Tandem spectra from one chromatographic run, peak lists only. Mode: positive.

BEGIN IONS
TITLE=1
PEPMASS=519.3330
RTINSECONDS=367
125.1001 3
133.0893 2
184.0693 3
227.1330 3
245.1401 3
319.2253 4
481.3545 3
516.3750 4
517.3862 33
519.3326 100
END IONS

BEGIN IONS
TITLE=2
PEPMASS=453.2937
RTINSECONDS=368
150.1094 4
207.0659 4
264.1515 5
283.1655 4
293.1296 4
386.1983 5
405.2998 4
425.2682 5
450.7818 5
453.2938 100
END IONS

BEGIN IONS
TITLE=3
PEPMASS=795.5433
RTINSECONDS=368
109.0996 3
205.0876 2
221.1282 3
292.2383 2
341.2143 2
387.3481 2
514.3537 2
537.3773 2
793.5458 3
795.5429 100
END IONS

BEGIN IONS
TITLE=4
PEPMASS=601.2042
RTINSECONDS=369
105.0339 6
233.0797 39
234.0847 9
261.1100 5
341.3056 5
381.0927 44
382.0989 8
480.1623 6
599.4238 7
601.2061 100
END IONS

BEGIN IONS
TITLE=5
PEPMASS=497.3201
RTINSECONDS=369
166.0910 2
173.0385 2
177.1159 2
211.1058 2
245.1386 2
304.2331 2
438.2464 2
479.3598 2
494.3054 2
497.3199 100
END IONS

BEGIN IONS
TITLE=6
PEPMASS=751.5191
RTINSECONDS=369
171.1018 2
184.0742 4
193.1238 2
211.1033 2
293.1348 2
453.2956 2
479.2689 2
479.3124 2
749.4417 8
751.5165 100
END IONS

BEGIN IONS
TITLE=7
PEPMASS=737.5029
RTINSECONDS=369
109.0986 3
211.0953 4
221.1551 3
267.1219 3
321.1993 3
551.3582 4
721.4437 4
733.4080 3
735.4398 13
737.5018 100
END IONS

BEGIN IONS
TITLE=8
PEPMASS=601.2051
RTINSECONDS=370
105.0324 4
233.0788 19
261.1183 4
381.0945 28
382.0940 6
479.1660 19
480.1667 6
599.3416 4
599.4213 5
601.2055 100
END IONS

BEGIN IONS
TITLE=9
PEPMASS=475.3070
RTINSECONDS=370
109.0985 2
161.1291 2
177.1135 1
433.8900 2
437.2987 1
472.7935 1
473.2796 2
473.3043 2
473.3495 3
475.3063 100
END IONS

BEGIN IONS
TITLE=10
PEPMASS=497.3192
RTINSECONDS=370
147.1156 2
163.1166 3
166.0914 3
184.0858 2
217.1404 3
384.9837 2
494.3291 2
495.0995 3
495.3396 3
497.3199 100
END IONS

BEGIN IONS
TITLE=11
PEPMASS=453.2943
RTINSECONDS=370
129.0959 2
133.0962 2
157.1004 2
175.1505 2
198.0999 2
283.0616 2
417.1304 2
445.0116 3
451.3150 7
453.2925 100
END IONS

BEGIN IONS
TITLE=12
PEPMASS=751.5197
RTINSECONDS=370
105.0703 2
109.1019 2
183.0996 3
184.0730 2
191.1067 2
227.1293 3
565.3679 2
749.4562 3
749.5446 2
751.5165 100
END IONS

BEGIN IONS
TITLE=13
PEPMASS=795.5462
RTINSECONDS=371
159.1146 2
179.1070 3
184.0745 4
449.2753 2
490.3281 2
792.5707 2
793.4518 5
793.4753 3
793.4883 4
795.5421 100
END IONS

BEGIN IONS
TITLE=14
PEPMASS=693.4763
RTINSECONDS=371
97.0999 3
184.0724 15
185.0791 3
185.1363 4
209.1562 4
266.1686 3
676.3834 3
690.4381 4
691.4269 6
693.4763 100
END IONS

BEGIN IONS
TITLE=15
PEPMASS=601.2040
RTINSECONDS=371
105.0323 4
233.0770 29
234.0779 4
261.1058 4
381.0922 30
382.0932 10
383.0986 4
479.1668 20
480.1673 7
601.2036 100
END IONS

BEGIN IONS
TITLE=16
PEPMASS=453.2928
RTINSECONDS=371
120.0900 2
135.0739 1
155.0931 2
219.0401 2
325.1586 2
340.2133 2
346.3032 2
405.3951 2
451.2921 3
453.2923 100
END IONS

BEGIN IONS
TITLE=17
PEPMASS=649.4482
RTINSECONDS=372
184.0704 2
194.1231 2
221.1139 2
317.1710 2
365.1402 2
405.2750 2
531.3394 2
591.4325 2
647.4187 5
649.4484 100
END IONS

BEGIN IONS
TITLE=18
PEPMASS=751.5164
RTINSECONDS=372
149.0964 2
176.1438 2
184.0660 3
438.2120 2
554.3273 2
581.3514 2
587.3098 2
748.4241 2
749.4449 4
751.5163 100
END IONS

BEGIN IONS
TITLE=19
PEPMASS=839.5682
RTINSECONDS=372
125.1165 1
149.0973 1
167.1065 1
205.0388 1
227.1255 2
347.2253 1
461.2735 1
635.3812 1
837.5306 2
839.5695 100
END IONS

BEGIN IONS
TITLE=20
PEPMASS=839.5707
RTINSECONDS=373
184.0759 2
193.1214 1
334.2102 1
347.2550 1
379.2751 2
419.2200 1
689.5248 1
835.4501 1
837.5135 2
839.5688 100
END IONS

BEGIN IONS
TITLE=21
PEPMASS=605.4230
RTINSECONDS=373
215.1434 3
233.0763 3
347.1751 4
353.2167 2
419.3087 2
602.1973 3
603.3086 2
603.3229 3
603.3776 4
605.4224 100
END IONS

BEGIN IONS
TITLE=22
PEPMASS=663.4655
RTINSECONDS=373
121.1043 2
125.0993 2
143.0840 1
151.1086 1
184.0748 3
479.2740 1
506.3821 1
545.3417 1
661.4347 2
663.4644 100
END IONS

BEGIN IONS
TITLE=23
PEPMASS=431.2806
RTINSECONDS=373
123.1148 4
133.0993 5
158.1116 3
208.1804 3
307.8293 3
311.2979 4
391.1922 3
429.2574 4
429.3271 6
431.2801 100
END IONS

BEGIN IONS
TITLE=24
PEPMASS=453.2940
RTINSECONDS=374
133.1006 6
164.0116 4
165.1264 7
174.0703 4
177.1084 4
189.1790 4
293.1767 5
317.2895 5
351.1791 4
453.2947 100
END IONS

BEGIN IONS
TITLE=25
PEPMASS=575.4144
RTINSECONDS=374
203.1078 2
209.1310 1
241.8675 1
272.1621 2
275.1605 1
502.3255 1
517.3671 1
542.3343 2
573.3831 2
575.4144 100
END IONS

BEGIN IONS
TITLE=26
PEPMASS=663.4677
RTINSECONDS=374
107.0830 2
184.0720 3
187.1148 2
359.2152 1
365.1375 1
546.3521 1
547.3682 2
661.3984 1
661.4464 1
663.4674 100
END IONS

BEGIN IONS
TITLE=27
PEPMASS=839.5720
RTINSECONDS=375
107.0843 3
175.1140 3
227.1231 3
343.1587 2
447.2763 3
523.3149 3
836.5210 3
837.2020 2
837.5518 4
839.5712 100
END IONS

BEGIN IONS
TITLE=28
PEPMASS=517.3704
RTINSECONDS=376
227.1231 3
233.0835 3
245.1421 2
349.8804 2
499.3833 3
502.3338 3
514.3610 2
515.3674 23
515.8024 2
517.3704 100
END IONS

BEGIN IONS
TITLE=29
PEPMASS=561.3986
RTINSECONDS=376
125.0990 10
152.0991 9
177.0908 9
187.1173 10
205.0819 10
211.0917 11
267.1527 12
547.3550 20
559.3560 10
561.3970 100
END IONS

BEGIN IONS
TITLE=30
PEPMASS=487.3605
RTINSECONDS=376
87.8699 2
117.0717 2
119.0865 2
142.0775 2
165.0730 2
363.1488 2
429.3211 3
443.2643 2
485.3393 4
487.3611 100
END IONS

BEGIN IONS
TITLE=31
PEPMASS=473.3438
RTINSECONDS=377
95.0938 3
123.1247 3
147.0813 3
155.1429 3
229.1165 3
289.2130 3
375.8799 3
384.6589 3
420.1360 3
473.3433 100
END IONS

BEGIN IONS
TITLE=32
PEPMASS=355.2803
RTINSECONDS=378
107.0825 11
130.0667 9
161.0252 10
225.1116 10
261.1599 10
298.2131 10
302.6732 10
315.1286 10
353.1863 12
355.2809 100
END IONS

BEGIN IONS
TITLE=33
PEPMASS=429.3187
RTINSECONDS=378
91.0521 4
103.0552 4
105.0756 4
119.0963 5
126.1240 4
162.0795 4
175.1504 4
281.1410 4
412.2466 4
429.3178 100
END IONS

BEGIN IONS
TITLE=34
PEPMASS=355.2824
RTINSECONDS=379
123.1205 14
131.0827 12
137.0573 9
171.1314 11
183.1157 9
199.0609 10
235.0654 9
317.0914 13
353.1945 9
355.2838 100
END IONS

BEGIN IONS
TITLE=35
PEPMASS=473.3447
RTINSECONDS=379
91.0616 16
105.0715 27
155.0957 17
175.1451 15
185.1259 16
197.1298 15
279.1274 18
295.2132 16
471.3413 15
473.3423 100
END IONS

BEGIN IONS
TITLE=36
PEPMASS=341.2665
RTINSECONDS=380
105.0309 17
105.0676 13
125.0011 10
135.1389 12
163.0736 20
200.7735 9
231.2129 14
240.0245 11
277.0850 8
341.2654 100
END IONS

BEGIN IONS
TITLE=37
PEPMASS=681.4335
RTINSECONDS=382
86.1079 6
184.0731 36
325.1960 8
375.2511 8
493.3261 11
664.4075 6
678.4371 6
678.4808 12
679.4523 18
681.4322 100
END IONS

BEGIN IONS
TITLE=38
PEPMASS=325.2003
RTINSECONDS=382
130.9915 8
132.1457 6
149.0949 10
167.0947 8
187.1469 7
198.1109 6
269.1346 8
283.1148 8
323.2003 7
325.1971 100
END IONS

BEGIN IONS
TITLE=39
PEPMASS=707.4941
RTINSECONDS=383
183.0967 1
184.0770 2
207.0901 1
355.2820 2
389.2243 1
413.2159 1
465.3055 1
705.4083 2
705.4636 2
707.4913 100
END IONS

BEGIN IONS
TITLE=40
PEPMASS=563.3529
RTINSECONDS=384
145.1082 14
269.2494 11
277.1804 15
325.1987 13
375.2469 13
407.2790 13
461.2606 11
497.3668 12
561.3430 32
563.3542 100
END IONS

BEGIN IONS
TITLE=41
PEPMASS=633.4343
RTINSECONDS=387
153.1013 12
317.1675 15
333.3315 14
350.0663 13
373.2793 14
414.3032 12
487.3385 13
630.2450 21
631.4286 23
633.4323 100
END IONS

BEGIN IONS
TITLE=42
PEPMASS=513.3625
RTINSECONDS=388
108.0958 32
119.0901 30
120.0882 30
185.1343 61
196.1237 32
203.1796 36
231.1482 30
399.2956 30
511.3626 33
513.3590 100
END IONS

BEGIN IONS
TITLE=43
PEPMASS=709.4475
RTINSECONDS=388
133.0977 7
165.0902 6
191.1155 5
273.1604 5
365.1398 5
437.2245 6
522.3522 5
677.4142 4
707.4930 100
709.4498 27
END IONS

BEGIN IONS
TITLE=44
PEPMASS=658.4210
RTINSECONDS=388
346.1675 14
365.1388 14
387.2369 20
387.2643 13
435.3261 12
639.4170 18
655.4278 18
655.4422 12
656.4538 21
658.4226 100
END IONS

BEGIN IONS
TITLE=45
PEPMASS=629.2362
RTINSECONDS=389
93.0688 17
105.0343 18
173.1273 18
241.1532 18
261.1115 23
317.1750 23
329.1731 20
410.1274 19
627.3948 16
629.2381 100
END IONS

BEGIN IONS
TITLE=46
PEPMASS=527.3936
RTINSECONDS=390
147.1198 83
149.0975 69
189.1680 76
241.1130 87
287.1546 93
329.2173 100
367.0812 74
513.3580 78
524.3493 77
524.3788 82
END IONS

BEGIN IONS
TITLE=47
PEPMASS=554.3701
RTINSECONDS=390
151.1112 14
179.1123 12
259.1677 10
261.1126 13
267.1523 18
538.0259 12
551.3515 46
552.3404 24
552.4008 23
554.3719 100
END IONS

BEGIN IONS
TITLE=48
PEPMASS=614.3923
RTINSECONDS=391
185.0824 6
233.1939 7
279.1073 6
325.2016 8
352.2108 8
365.1354 7
435.3276 6
611.3815 13
612.4047 10
614.3910 100
END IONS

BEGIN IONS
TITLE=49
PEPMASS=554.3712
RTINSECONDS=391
147.1225 8
176.8307 9
311.2451 8
336.2345 9
357.2457 9
551.3297 28
552.3364 29
552.4105 11
552.8349 8
554.3727 100
END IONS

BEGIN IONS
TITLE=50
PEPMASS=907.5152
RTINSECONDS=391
221.1169 20
283.0184 100
551.3378 27
567.3530 22
611.3575 26
629.4649 31
647.4832 99
648.4890 36
905.5389 31
907.5251 59
END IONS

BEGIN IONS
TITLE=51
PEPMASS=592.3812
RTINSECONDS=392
311.2563 6
449.2916 4
551.3278 27
552.3385 14
553.3392 5
589.3331 4
589.3864 9
590.3791 4
590.3901 6
592.3800 100
END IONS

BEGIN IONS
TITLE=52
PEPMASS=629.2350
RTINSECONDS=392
163.0698 12
261.1105 53
267.1556 18
287.0910 15
389.2442 12
409.1276 38
410.1381 12
507.2018 23
508.2047 12
629.2362 100
END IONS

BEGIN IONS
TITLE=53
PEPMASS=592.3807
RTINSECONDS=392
279.2005 6
311.2563 14
388.2362 6
551.3256 16
552.3305 6
554.3559 6
576.3854 6
589.3821 11
590.3812 8
592.3799 100
END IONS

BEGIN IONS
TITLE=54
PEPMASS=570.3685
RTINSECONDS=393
139.0620 3
314.2368 3
319.1237 3
395.4557 4
432.2077 3
499.3694 4
567.3644 6
567.3821 4
568.3748 5
570.3682 100
END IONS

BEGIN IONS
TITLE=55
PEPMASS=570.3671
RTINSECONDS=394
159.1158 7
191.1149 4
334.2430 3
385.2408 4
415.3691 4
477.4412 3
567.3690 5
567.7036 4
568.3792 8
570.3660 100
END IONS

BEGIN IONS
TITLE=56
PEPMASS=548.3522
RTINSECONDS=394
154.1115 2
309.8072 3
319.2158 3
365.1251 2
433.2725 2
530.3958 2
545.3441 9
546.3555 12
546.4102 3
548.3530 100
END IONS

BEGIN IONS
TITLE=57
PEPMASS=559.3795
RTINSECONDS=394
233.0816 19
233.1939 21
261.1452 24
311.2582 20
367.2180 19
526.3453 24
526.8456 34
557.3608 35
557.4078 23
559.3818 100
END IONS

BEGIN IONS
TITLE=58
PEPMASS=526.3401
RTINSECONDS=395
166.0934 2
177.1108 4
209.1244 2
227.1202 2
267.1518 3
329.2038 3
383.2794 3
479.3525 2
524.8270 3
526.3397 100
END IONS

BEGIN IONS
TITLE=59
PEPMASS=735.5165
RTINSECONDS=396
107.0845 17
171.0999 21
227.1280 21
265.1458 14
319.1762 14
547.3466 21
677.3746 17
717.4380 14
733.4450 14
735.5177 100
END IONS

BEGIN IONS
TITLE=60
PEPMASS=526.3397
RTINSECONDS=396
183.1773 3
185.1338 4
223.1232 4
233.1520 4
237.1478 3
371.2594 6
387.2565 4
431.2805 4
524.3414 4
526.3395 100
END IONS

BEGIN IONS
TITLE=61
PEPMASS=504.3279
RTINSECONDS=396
157.9215 2
223.1024 2
233.1142 4
293.2112 2
407.2830 2
485.3510 2
501.3416 2
501.3604 2
502.3761 3
504.3274 100
END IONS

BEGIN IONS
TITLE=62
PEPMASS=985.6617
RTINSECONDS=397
219.0489 10
223.1470 8
489.3094 9
497.2903 8
581.3779 8
599.3948 8
615.4450 8
649.4326 8
983.6451 8
985.6613 100
END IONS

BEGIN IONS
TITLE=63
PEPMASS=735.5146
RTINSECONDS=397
127.1106 21
211.0944 20
437.2017 21
438.2161 21
545.3717 21
547.3596 24
717.4808 21
732.4332 24
733.4471 30
735.5172 100
END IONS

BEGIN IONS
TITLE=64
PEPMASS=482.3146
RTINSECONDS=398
95.0845 3
161.1319 3
187.1476 3
189.1655 4
201.1632 4
203.1810 5
407.3274 3
467.3516 2
479.3446 4
482.3156 100
END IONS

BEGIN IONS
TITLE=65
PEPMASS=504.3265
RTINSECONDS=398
165.1572 5
233.1063 5
273.1817 6
311.2687 4
319.2409 4
390.1939 5
501.3340 6
501.3716 6
502.3129 5
504.3262 100
END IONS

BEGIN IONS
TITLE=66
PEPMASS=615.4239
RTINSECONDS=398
158.9329 8
191.1022 9
233.1122 8
301.1834 10
317.1770 11
331.7105 9
365.1302 8
612.4107 9
613.4176 19
615.4193 100
END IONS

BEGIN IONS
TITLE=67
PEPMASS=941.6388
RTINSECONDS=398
139.1113 7
151.1049 6
184.0729 5
196.1065 4
563.3723 4
840.9951 5
937.6165 4
939.5507 5
939.6142 8
941.6370 100
END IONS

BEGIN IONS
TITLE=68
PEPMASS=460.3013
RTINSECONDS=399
102.0664 4
121.0990 5
147.1136 4
202.7617 4
221.1880 4
285.2503 5
366.1749 4
448.1462 4
458.3011 4
460.3024 100
END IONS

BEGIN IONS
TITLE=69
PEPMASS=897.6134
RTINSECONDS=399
163.1165 2
199.1255 2
203.0733 2
235.1141 2
424.2022 2
504.3587 2
515.3774 2
893.5864 3
895.6166 5
897.6127 100
END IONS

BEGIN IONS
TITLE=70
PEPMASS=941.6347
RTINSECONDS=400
158.9680 18
233.0666 18
433.4881 19
477.3199 23
561.3162 21
633.4355 19
655.4319 18
937.5313 20
937.6124 19
941.6434 100
END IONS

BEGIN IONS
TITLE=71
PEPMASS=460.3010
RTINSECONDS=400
136.0649 4
153.1133 4
159.1228 4
177.1004 4
205.0787 4
291.1882 4
301.1865 4
441.3259 5
452.4329 4
460.3022 100
END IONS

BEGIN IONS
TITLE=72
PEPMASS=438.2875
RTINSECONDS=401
93.0764 6
137.1319 8
155.0658 4
161.1389 4
173.1333 8
199.1084 4
199.1505 3
201.1593 4
320.2361 4
438.2879 100
END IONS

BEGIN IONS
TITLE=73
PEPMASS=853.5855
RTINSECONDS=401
239.1436 2
239.1682 2
295.2470 2
365.1910 2
481.3508 2
508.3137 2
651.3953 2
850.5290 2
851.5445 6
853.5850 100
END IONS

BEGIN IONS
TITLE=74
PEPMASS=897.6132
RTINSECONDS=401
171.1260 6
246.0628 7
297.2115 7
499.3735 6
571.2148 7
573.3527 7
894.6205 7
895.4910 7
895.5995 9
897.6074 100
END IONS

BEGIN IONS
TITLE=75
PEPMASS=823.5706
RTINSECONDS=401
184.0720 66
197.0989 48
239.9777 48
367.1645 50
471.2565 63
493.3313 55
494.3247 70
495.3408 55
685.3982 52
821.5439 100
END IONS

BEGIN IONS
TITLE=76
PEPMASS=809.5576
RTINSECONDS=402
109.1003 2
124.9975 1
184.0725 11
228.1229 2
253.1418 1
365.1415 2
423.2393 2
807.5648 2
807.7569 1
809.5587 100
END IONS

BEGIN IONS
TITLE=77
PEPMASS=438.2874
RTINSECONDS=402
109.9848 5
136.1273 6
149.1019 5
171.1138 5
210.9548 5
211.0212 6
245.1088 5
373.2666 5
435.3055 9
438.2843 100
END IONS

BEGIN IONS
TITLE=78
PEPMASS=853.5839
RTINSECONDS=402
107.0825 4
171.1024 5
184.0769 3
351.2120 4
563.3237 3
665.4311 3
833.5224 3
850.5171 4
851.5313 6
853.5858 100
END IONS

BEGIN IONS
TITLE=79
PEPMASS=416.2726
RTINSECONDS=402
107.0845 5
112.9280 5
147.0789 6
169.0847 5
245.0684 5
364.3080 6
397.2719 5
399.3330 5
414.3599 5
416.2715 100
END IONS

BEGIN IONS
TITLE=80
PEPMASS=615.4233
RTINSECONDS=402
121.0987 17
172.0531 12
212.0740 12
229.0850 13
379.2801 13
453.2870 12
515.3716 13
612.3698 12
613.4051 31
615.4194 100
END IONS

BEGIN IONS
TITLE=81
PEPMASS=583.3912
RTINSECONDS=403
161.1275 6
187.1139 6
211.0941 6
361.2364 6
425.9970 6
521.3523 8
580.3850 6
581.3548 12
581.3880 21
583.3904 100
END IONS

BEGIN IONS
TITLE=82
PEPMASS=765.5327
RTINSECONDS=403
187.1465 1
233.0674 1
331.1919 1
679.0886 1
734.4882 1
761.4746 1
763.4081 1
763.4606 3
763.4901 1
765.5323 100
END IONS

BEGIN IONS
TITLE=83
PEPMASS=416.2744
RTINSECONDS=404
107.0866 15
135.0806 16
160.0399 15
187.1357 15
191.0733 15
335.2392 16
373.2588 21
399.2899 24
413.2596 16
416.2760 100
END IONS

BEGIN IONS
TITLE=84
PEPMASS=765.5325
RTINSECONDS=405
179.1385 1
193.1240 1
236.1088 1
349.1842 1
581.4230 1
762.5064 1
763.4626 1
763.4928 1
763.8942 1
765.5325 100
END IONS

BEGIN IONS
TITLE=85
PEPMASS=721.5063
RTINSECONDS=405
139.1063 1
159.1182 2
236.0966 1
465.3326 2
493.3229 1
509.3765 1
531.3184 1
540.4140 1
719.4515 4
721.5050 100
END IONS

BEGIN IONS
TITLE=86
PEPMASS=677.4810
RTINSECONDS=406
189.1665 1
263.1966 1
363.2540 1
365.1409 1
392.3333 1
471.2439 1
599.8864 1
674.4381 1
675.4343 2
677.4798 100
END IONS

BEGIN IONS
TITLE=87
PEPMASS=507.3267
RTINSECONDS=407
97.0684 13
97.1056 12
109.1149 12
137.1316 12
171.1155 12
409.8834 14
463.3126 12
465.3432 16
505.3503 28
507.3282 100
END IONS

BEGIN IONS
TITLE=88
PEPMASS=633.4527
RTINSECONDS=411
178.1315 4
249.1419 4
309.1721 4
335.1752 5
337.2747 4
350.6987 4
353.2709 4
379.3312 5
631.4401 9
633.4534 100
END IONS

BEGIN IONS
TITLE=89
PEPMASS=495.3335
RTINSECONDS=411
93.0726 11
97.0665 13
108.8742 11
171.0065 11
209.0763 13
211.0994 11
255.1475 11
301.1811 11
493.3294 19
495.3293 100
END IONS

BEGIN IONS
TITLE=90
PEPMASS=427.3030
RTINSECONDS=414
63.9061 3
105.0655 3
121.0618 3
145.1042 3
160.0907 3
179.0511 3
183.1142 3
373.1140 3
425.2861 100
427.2976 12
END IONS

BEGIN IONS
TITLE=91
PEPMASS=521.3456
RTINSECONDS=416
129.0687 18
130.0805 15
149.1289 19
161.1332 14
178.0492 14
211.0917 24
479.2970 17
519.3187 20
519.3519 34
521.3492 100
END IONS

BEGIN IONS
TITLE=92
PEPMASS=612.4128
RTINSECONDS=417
99.0811 9
201.1283 8
317.1751 23
319.2272 9
591.4425 9
609.3932 12
610.3852 13
610.4204 9
610.8907 10
612.4151 100
END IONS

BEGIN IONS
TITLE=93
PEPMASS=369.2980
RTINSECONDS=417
95.0631 4
118.1002 4
183.0217 5
205.1332 4
212.1587 4
235.1601 4
279.1709 5
286.1043 4
330.2962 4
369.2971 100
END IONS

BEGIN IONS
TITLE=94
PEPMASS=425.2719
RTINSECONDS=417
133.0825 83
150.1434 78
153.0816 86
155.0695 100
162.8197 80
171.1394 97
205.1389 78
253.2614 90
269.2336 83
281.1720 95
END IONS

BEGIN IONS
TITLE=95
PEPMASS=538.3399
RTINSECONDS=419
97.0746 19
115.9342 13
183.1106 13
193.0888 13
201.0526 14
275.2379 14
403.7962 13
535.3851 23
536.4489 13
538.3438 100
END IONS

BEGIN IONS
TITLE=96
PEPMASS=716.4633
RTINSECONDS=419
133.1147 14
373.2711 13
401.2303 18
417.2247 14
418.2404 13
547.3562 20
713.4602 26
714.4179 15
714.4644 22
716.4605 100
END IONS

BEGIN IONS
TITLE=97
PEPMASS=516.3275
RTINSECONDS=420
143.0867 9
166.0709 9
307.0837 10
321.2446 10
323.1936 11
387.2580 9
453.3521 11
513.3530 23
514.3610 13
516.3281 100
END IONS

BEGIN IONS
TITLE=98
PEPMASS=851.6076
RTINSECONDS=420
223.0999 7
263.1053 6
320.8634 8
397.1820 8
523.3401 8
663.4650 7
738.4414 9
848.5228 8
849.5677 23
851.6039 100
END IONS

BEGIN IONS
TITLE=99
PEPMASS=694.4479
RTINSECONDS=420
157.1058 10
193.1225 13
225.1122 10
341.7966 10
691.3669 35
691.4525 29
692.3734 35
692.4315 21
692.4736 22
694.4517 100
END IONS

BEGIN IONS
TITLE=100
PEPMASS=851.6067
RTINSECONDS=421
155.1057 10
184.0787 9
255.1319 9
277.2065 8
283.0282 8
589.4682 9
832.5568 9
847.5465 8
848.5907 12
851.6036 100
END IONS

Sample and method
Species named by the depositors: Homo sapiens
Mass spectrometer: maXis
Study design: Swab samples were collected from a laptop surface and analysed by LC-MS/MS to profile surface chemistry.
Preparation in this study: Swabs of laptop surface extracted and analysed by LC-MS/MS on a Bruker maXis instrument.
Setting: laptop surface
Material: laptop surface swab
Project: laptop v3
